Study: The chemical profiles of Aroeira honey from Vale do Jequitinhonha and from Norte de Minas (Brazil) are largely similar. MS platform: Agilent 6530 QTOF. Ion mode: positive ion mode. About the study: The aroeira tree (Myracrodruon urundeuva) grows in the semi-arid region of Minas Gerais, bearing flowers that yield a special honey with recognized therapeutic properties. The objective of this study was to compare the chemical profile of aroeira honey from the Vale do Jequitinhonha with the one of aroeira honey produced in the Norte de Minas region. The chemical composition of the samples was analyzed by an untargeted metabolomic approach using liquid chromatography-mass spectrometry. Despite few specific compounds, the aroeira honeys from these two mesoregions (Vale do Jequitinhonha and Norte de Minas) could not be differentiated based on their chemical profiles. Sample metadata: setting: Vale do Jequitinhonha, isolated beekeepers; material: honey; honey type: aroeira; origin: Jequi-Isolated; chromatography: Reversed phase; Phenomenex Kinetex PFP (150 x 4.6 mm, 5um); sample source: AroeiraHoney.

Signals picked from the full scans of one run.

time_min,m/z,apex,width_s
2.53,254.115,1.3e3,5
2.53,615.191,1.3e3,3
2.53,1082.332,1.1e3,5
2.53,1643.517,9.7e2,3
2.54,296.134,2.8e3,5
2.54,1481.466,1.4e3,11
2.54,244.940,9.5e2,4
2.55,320.142,2.6e3,5
2.55,828.297,1.3e3,6
2.55,100.076,1.3e3,3
2.55,1176.372,1.2e3,8
2.55,1415.943,8.5e2,3
2.56,622.167,2.8e3,5
2.56,320.145,2.8e3,6
2.56,210.076,1.9e3,5
2.56,710.198,1.2e3,5
2.56,1108.327,1.2e3,7
2.56,162.112,1.0e3,4
2.56,1172.364,1.0e3,8
2.56,1497.465,8.5e2,4
2.56,1253.383,8.5e2,4
2.56,1100.336,2.4e3,8
2.56,385.091,2.3e3,4
2.56,289.055,1.9e3,4
2.56,1181.865,1.7e3,7
2.56,1010.306,1.7e3,10
2.56,929.786,1.5e3,8
2.56,1033.306,1.4e3,4
2.56,306.121,1.3e3,8
2.56,280.052,1.3e3,3
2.56,1091.331,1.2e3,10
2.56,445.123,1.2e3,4
2.56,1177.356,1.2e3,8
2.56,937.268,1.1e3,5
2.56,1334.914,1.1e3,4
2.56,469.065,9.3e2,4
2.56,1002.306,8.8e2,4
2.56,1343.917,8.4e2,7
2.57,767.228,2.7e3,4
2.57,302.134,2.0e3,6
